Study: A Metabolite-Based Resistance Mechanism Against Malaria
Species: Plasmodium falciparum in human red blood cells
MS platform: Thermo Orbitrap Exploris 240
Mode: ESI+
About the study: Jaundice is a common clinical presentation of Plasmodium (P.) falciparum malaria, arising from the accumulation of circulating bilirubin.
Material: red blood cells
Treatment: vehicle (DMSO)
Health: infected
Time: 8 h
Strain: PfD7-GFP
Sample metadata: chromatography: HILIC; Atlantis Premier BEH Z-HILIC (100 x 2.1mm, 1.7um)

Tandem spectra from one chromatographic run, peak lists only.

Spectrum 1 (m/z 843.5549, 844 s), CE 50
strong (>30%): 476.049

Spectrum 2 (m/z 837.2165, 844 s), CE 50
strong (>30%): 110.071 228.417 159.756 487.221 311.419 116.721 162.788

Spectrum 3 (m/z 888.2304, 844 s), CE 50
strong (>30%): 110.071 634.664 586.383 445.316

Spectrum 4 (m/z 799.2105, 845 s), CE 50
strong (>30%): 569.305 654.517

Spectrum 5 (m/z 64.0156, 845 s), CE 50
strong (>30%): 44.814

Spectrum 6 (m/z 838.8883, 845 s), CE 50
strong (>30%): 110.071 545.644 524.631 823.263 590.691

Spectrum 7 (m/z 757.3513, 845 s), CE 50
strong (>30%): 646.812 551.684

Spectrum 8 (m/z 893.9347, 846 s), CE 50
strong (>30%): 484.810

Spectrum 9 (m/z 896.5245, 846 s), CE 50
strong (>30%): 479.758 479.846

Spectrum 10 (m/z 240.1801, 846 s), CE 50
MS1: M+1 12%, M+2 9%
strong (>30%): 186.151 68.687 122.760 58.876 184.381 104.400 72.031 201.718 215.663 90.412 60.463

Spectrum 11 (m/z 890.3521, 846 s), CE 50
strong (>30%): 654.361 767.447 820.479 553.303 768.447 866.511 637.333 825.473 870.472 749.428 538.225 702.743
medium (5-30%): 441.198 441.430

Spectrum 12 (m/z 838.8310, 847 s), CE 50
strong (>30%): 110.071 192.589 91.192 333.141
